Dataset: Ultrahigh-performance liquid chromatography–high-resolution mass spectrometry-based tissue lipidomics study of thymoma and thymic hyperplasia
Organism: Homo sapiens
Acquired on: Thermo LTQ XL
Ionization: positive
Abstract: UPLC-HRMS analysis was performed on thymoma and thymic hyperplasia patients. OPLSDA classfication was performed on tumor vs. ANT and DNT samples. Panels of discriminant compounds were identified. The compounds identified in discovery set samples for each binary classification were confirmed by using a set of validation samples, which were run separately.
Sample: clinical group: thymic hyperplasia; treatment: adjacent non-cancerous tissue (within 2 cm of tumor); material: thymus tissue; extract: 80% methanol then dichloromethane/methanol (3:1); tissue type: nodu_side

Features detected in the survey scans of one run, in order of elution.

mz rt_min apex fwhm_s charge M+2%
686.583 14.80 2.2e4 13 1 -
674.643 14.81 2.8e4 6 1 -
780.634 14.81 2.6e4 43 - -
338.332 14.81 1.9e4 14 1 -
974.748 14.81 1.8e4 6 - -
622.613 14.83 9.0e4 7 1 -
894.693 14.83 4.5e4 7 1 -
721.644 14.83 2.3e4 35 - -
648.605 14.83 2.2e4 8 - -
816.667 14.83 2.2e4 8 - -
956.790 14.83 1.9e4 36 - -
199.995 14.83 1.6e4 15 - -
648.662 14.83 1.5e4 6 - -
772.273 14.83 1.5e4 12 1 -
338.328 14.83 1.3e4 17 - -
816.649 14.83 1.1e4 9 - -
881.716 14.84 2.3e4 9 1 -
837.680 14.86 4.0e4 8 1 -
885.662 14.86 2.7e4 8 1 -
198.122 14.86 2.3e4 5 - -
834.716 14.87 1.7e4 56 - -
896.713 14.87 1.6e4 11 - -
594.618 14.87 1.3e4 8 - -
913.766 14.89 3.6e4 26 - -
384.338 14.89 2.6e4 22 - -
736.644 14.89 2.0e4 9 1 -
815.625 14.89 1.5e4 7 - -
815.772 14.89 1.4e4 10 1 -
836.652 14.90 1.4e4 9 1 -
948.784 14.90 1.3e4 40 1 -
828.646 14.92 3.3e4 14 1 -
886.749 14.93 8.6e4 42 1 -
860.733 14.93 4.6e4 20 1 -
734.628 14.93 4.3e4 8 1 -
494.528 14.93 2.8e4 7 1 -
946.769 14.93 1.7e4 18 - -
922.770 14.93 1.5e4 27 - -
646.649 14.95 4.5e4 9 1 -
198.124 14.95 2.1e4 7 - -
964.898 14.95 1.6e4 6 1 -
880.758 14.95 1.6e4 20 1 -
838.712 14.95 1.2e4 10 - -
828.703 14.95 1.1e4 14 - -
662.644 14.97 1.1e5 7 1 8
912.763 14.97 6.2e4 25 - -
911.730 14.97 4.6e4 11 1 15
920.753 14.97 1.7e4 36 - -
852.646 14.97 1.6e4 7 1 -
906.257 14.98 1.5e4 7 1 70
550.590 14.98 1.4e4 6 - -
812.697 15.00 6.2e4 6 - -
884.733 15.00 3.1e4 14 1 -
665.691 15.00 1.9e4 8 1 -
780.670 15.00 1.3e4 19 1 -
1003.971 15.01 1.6e4 6 1 -
927.703 15.01 1.2e4 21 1 -
651.648 15.01 1.2e4 6 - -
238.095 15.01 1.2e4 21 - -
815.669 15.01 1.1e4 13 - -
910.747 15.03 3.4e4 14 - -
786.657 15.03 1.8e4 17 - -
938.779 15.03 1.4e4 36 - -
874.653 15.04 1.1e5 8 1 11
170.066 15.04 4.4e4 118 - -
960.821 15.04 2.2e4 21 - -
696.613 15.09 2.9e4 8 1 -
198.118 15.09 1.7e4 7 - -
818.720 15.09 1.4e4 7 - -
906.729 15.11 2.7e4 12 1 -
384.336 15.11 2.6e4 11 - -
937.745 15.11 1.9e4 22 - -
384.362 15.11 1.7e4 11 - -
794.685 15.11 1.5e4 24 1 -
961.824 15.11 1.4e4 23 - -
863.752 15.12 3.9e4 33 - -
836.733 15.12 2.8e4 31 1 -
636.628 15.12 2.3e4 8 1 -
856.715 15.14 9.2e4 15 1 16
830.700 15.14 9.1e4 11 1 19
880.715 15.17 8.9e4 8 1 9
934.806 15.17 3.9e4 40 1 28
908.791 15.17 3.8e4 13 1 18
205.075 15.17 1.8e4 108 - -
804.683 15.17 1.7e4 10 1 -
957.792 15.17 1.3e4 41 - -
812.652 15.20 3.4e4 12 1 -
893.719 15.20 3.1e4 31 1 -
642.602 15.20 2.9e4 43 1 -
958.805 15.20 2.3e4 29 1 -
909.695 15.20 1.5e4 19 - -
760.644 15.20 1.4e4 22 - -
660.665 15.22 9.1e4 7 1 8
942.810 15.22 2.6e4 44 - -
786.635 15.22 2.3e4 8 1 -
836.652 15.22 2.2e4 6 1 -
919.736 15.22 1.6e4 25 1 -
882.731 15.23 1.7e4 10 1 -
684.613 15.25 7.2e4 11 1 10
608.633 15.25 1.1e4 16 1 -
1017.988 15.26 2.4e4 8 1 -
